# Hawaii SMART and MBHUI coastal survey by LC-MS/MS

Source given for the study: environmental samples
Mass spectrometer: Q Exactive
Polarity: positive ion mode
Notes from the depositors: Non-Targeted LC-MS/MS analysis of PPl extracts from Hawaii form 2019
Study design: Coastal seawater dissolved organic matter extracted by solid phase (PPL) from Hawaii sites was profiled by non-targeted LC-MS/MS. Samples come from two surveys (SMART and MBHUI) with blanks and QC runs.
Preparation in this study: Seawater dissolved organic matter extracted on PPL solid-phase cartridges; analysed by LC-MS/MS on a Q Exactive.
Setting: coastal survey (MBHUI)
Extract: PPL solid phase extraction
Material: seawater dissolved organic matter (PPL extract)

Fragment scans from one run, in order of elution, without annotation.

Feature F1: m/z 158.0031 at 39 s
strong (>30%): 97.0081 106.9924 125.0028
medium (5-30%): 78.9977
weak (<5%): 158.0030

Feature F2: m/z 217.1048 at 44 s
strong (>30%): 217.1047
weak (<5%): 76.0400 185.0423

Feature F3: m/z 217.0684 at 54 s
strong (>30%): 217.0709
medium (5-30%): 185.0420

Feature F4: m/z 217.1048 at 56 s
strong (>30%): 217.1046
weak (<5%): 76.0399 185.0424

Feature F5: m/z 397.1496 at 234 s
strong (>30%): 227.1071 241.1227 269.1176 287.1281 315.1234 333.1348 361.1301 362.1257 379.1410 397.1457

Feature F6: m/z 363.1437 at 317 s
strong (>30%): 345.1338 345.1724 363.1423
medium (5-30%): 257.1175 271.1336 281.1545 299.1283 299.1650 317.1393 327.1609

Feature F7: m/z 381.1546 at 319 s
strong (>30%): 243.1381 257.1175 271.1330 299.1276 299.1643 317.1385 345.1332 345.1702 363.1408 381.1526

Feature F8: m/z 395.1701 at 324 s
strong (>30%): 243.1376 253.1228 271.1331 285.1487 313.1436 331.1545 349.1667 359.1488 377.1609 395.1690

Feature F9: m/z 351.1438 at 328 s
strong (>30%): 171.1168 241.1221 259.1335 287.1284 287.1644 305.1391 315.1599 333.1336 333.1706 351.1427

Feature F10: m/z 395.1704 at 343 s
strong (>30%): 157.1011 243.1380 271.1332 285.1486 313.1433 331.1535 359.1488 377.1575 378.1588 395.1678

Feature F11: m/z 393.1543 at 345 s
strong (>30%): 393.1522
medium (5-30%): 89.0603 133.0860 311.1649 329.1390 329.1756 347.1485 357.1708 375.1437 375.1819

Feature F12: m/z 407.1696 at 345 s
strong (>30%): 389.1561 407.1683
medium (5-30%): 109.0653 255.1379 297.1490 315.1600 325.1440 343.1546 361.1650 371.1448

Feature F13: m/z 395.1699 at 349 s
strong (>30%): 243.1384 257.1535 271.1339 285.1495 313.1442 331.1549 349.1663 359.1503 377.1557 395.1667

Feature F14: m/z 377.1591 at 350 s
strong (>30%): 377.1574
medium (5-30%): 219.1499 225.1275 267.1383 285.1489 313.1436 331.1543 341.1386 359.1487 359.1862

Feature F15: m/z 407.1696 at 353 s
strong (>30%): 389.1559 407.1679
medium (5-30%): 109.0653 119.0858 297.1485 325.1434 343.1538 361.1646 371.1450 389.2044

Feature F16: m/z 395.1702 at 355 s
strong (>30%): 171.1169 243.1378 271.1333 285.1488 313.1436 331.1541 349.1661 359.1486 377.1580 395.1659

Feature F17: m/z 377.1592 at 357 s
strong (>30%): 377.1580
medium (5-30%): 205.1348 253.1228 267.1385 313.1437 313.1802 331.1546 341.1386 359.1490 359.1868

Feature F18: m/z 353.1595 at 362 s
strong (>30%): 119.0858 229.1223 243.1378 247.1324 289.1444 307.1552 317.1387 335.1494 336.1517 353.1585

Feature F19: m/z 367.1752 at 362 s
strong (>30%): 119.0857 171.1167 243.1383 257.1537 285.1487 303.1593 331.1537 349.1651 350.1653 367.1735

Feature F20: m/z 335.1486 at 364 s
strong (>30%): 243.1378 271.1337 289.1440 317.1388 317.1757 335.1478
medium (5-30%): 159.1168 229.1222 271.1695 299.1649

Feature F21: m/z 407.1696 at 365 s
strong (>30%): 389.1534 407.1677
medium (5-30%): 119.0856 145.1011 325.1436 343.1541 361.1651 371.1459 371.1907 389.2038

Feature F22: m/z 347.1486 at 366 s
strong (>30%): 329.1756 347.1476
medium (5-30%): 157.1011 171.1171 255.1369 283.1332 283.1694 301.1440 311.1649 329.1382

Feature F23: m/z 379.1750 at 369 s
strong (>30%): 315.1593 361.1643 379.1736
medium (5-30%): 171.1171 227.1431 255.1379 269.1538 297.1487 333.1697 343.1544

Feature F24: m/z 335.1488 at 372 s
strong (>30%): 271.1333 289.1439 317.1385 317.1749 335.1474
medium (5-30%): 159.1168 229.1224 243.1377 271.1694 299.1644

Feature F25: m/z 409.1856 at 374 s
strong (>30%): 107.0859 121.1013 133.1014 285.1489 299.1638 327.1586 345.1693 373.1624 391.1749 409.1821

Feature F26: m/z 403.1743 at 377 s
strong (>30%): 403.1732
medium (5-30%): 81.0707 93.0705 107.0861 119.0859 175.1117 231.1176 339.1593 357.1700 385.1632

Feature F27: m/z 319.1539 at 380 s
strong (>30%): 273.1489 301.1437 319.1530
medium (5-30%): 157.1012 171.1169 213.1271 227.1430 255.1382 283.1330 301.1799

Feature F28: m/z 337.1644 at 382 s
strong (>30%): 231.1378 245.1535 255.1383 273.1487 291.1591 301.1433 319.1541 337.1634
medium (5-30%): 107.0860 157.1010

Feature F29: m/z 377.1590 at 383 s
strong (>30%): 197.1326 257.1903 377.1571
medium (5-30%): 215.1428 257.1538 299.2003 313.1433 331.1535 359.1479 359.1859

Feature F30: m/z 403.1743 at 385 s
strong (>30%): 403.1736
medium (5-30%): 107.0859 173.0965 311.1641 339.1588 339.1961 357.1703 367.1911 385.1599 385.2096

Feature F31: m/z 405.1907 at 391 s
strong (>30%): 405.1897
medium (5-30%): 109.0650 119.0862 135.0805 281.1544 295.1697 323.1653 341.1755 369.1709 387.1802

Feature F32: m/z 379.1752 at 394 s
strong (>30%): 315.1594 343.1544 361.1639 379.1735
medium (5-30%): 145.1014 255.1375 269.1538 297.1487 333.1698 362.1646

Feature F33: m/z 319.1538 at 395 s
strong (>30%): 273.1487 301.1434 319.1529
medium (5-30%): 157.1014 171.1169 213.1276 241.1221 255.1381 259.1326 301.1799

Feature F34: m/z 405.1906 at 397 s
strong (>30%): 405.1888
medium (5-30%): 107.0860 119.0858 121.1013 133.1013 157.1009 341.1751 359.1857 369.1682 387.1802

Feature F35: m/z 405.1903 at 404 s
strong (>30%): 405.1891
medium (5-30%): 119.0859 135.0807 145.1015 161.0960 173.0958 323.1651 341.1751 369.1702 387.1766

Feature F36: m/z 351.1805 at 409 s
strong (>30%): 107.0860 121.1013 159.1173 269.1540 273.1489 287.1644 305.1756 315.1591 333.1696 351.1789

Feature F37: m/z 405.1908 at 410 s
strong (>30%): 405.1893
medium (5-30%): 119.0861 145.1012 159.1172 295.1697 323.1650 341.1748 359.1857 369.1693 387.1794

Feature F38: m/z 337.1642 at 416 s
strong (>30%): 107.0859 235.1329 245.1540 255.1385 259.1325 273.1490 301.1439 319.1544 319.1908 337.1633

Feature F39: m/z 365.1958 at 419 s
strong (>30%): 93.0703 283.1692 301.1798 329.1747 347.1862 365.1945
medium (5-30%): 95.0861 119.0858 145.1014 301.1434

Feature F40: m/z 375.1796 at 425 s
strong (>30%): 375.1783
medium (5-30%): 105.0701 119.0858 133.1013 283.1692 311.1639 329.1749 339.1576 357.1692 357.2078

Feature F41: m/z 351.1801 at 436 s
strong (>30%): 95.0859 107.0860 159.1169 171.1166 269.1539 287.1643 305.1751 315.1588 333.1691 351.1778

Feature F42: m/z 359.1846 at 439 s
strong (>30%): 359.1840
medium (5-30%): 95.0862 97.0655 107.0861 109.0654 119.0858 256.2265 295.1696 313.1805 341.1747

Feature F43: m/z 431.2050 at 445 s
strong (>30%): 431.2086
medium (5-30%): 81.0706 93.0704 95.0496 95.0859 107.0862 119.0858 123.0808 133.1013 413.1932

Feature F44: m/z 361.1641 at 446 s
strong (>30%): 361.1625
medium (5-30%): 107.0862 109.0649 119.0856 171.1167 269.1539 297.1483 315.1590 343.1531 343.1910

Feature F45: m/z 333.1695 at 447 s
strong (>30%): 287.1643 315.1586 333.1684
medium (5-30%): 95.0860 133.1013 145.1009 157.1011 227.1434 269.1542 315.1955

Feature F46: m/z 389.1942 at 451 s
strong (>30%): 389.1938
medium (5-30%): 81.0704 93.0703 95.0859 119.0858 133.1012 135.0806 325.1795 353.1742 371.1855

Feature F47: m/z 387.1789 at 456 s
strong (>30%): 387.1777
medium (5-30%): 107.0862 119.0861 133.1013 145.1015 193.1415 194.1445 295.1692 369.1699 369.2076

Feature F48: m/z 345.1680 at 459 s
strong (>30%): 345.1679
medium (5-30%): 93.0704 95.0861 107.0860 119.0859 133.1013 135.0805 183.1168 299.1642 327.1586

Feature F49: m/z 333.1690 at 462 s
strong (>30%): 269.1540 287.1646 315.1589 315.1955 333.1681
medium (5-30%): 107.0859 133.1013 145.1012 159.1169 297.1495

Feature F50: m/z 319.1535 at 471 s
strong (>30%): 95.0861 107.0860 119.0860 145.1013 273.1851 283.1696 301.1803 319.1530
medium (5-30%): 255.1745 301.1438

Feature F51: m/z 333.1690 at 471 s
strong (>30%): 287.1644 315.1956 333.1685
medium (5-30%): 119.0857 157.1012 159.1172 171.1170 269.1537 297.1856 315.1591

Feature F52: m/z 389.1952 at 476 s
strong (>30%): 389.1934
medium (5-30%): 81.0706 95.0860 107.0859 145.1017 157.1014 171.1172 325.1799 343.1905 371.1850

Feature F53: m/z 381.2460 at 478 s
strong (>30%): 381.2480
medium (5-30%): 79.0550 81.0705 93.0706 105.0702 107.0860 119.0859 121.1015 133.1014 177.1278

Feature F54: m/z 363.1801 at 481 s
strong (>30%): 299.1642 345.1695 363.1779
medium (5-30%): 95.0860 121.1014 133.1016 157.1013 317.1748 327.1583 345.2072

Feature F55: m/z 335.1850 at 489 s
strong (>30%): 317.1745 335.1835
medium (5-30%): 93.0704 95.0860 107.0859 109.1015 119.0859 133.1013 271.1693 317.2115

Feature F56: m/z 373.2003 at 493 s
strong (>30%): 373.1994
medium (5-30%): 81.0704 95.0860 107.0859 121.1014 133.1008 171.1172 327.1945 355.1529 355.1903

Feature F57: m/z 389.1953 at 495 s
strong (>30%): 389.1936
medium (5-30%): 93.0706 95.0860 105.0703 107.0856 119.0859 121.1014 145.1012 325.1796 371.1832

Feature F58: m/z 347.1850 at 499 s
strong (>30%): 329.1746 347.1842
medium (5-30%): 105.0704 107.0859 119.0858 121.1014 133.1013 159.1171 283.1701 301.1801

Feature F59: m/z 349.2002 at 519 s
strong (>30%): 349.1992
medium (5-30%): 91.0548 93.0704 95.0859 107.0859 123.0806 159.1168 285.1848 313.1802 331.1904

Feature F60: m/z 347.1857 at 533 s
strong (>30%): 95.0863 329.1744 347.1841
medium (5-30%): 91.0547 93.0703 107.0859 119.0857 121.1010 157.1010 283.1696

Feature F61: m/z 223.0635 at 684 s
strong (>30%): 223.0634
medium (5-30%): 93.0703 95.0859 107.0857 109.1010 135.0806 163.1116 177.1136 205.1227 207.0322
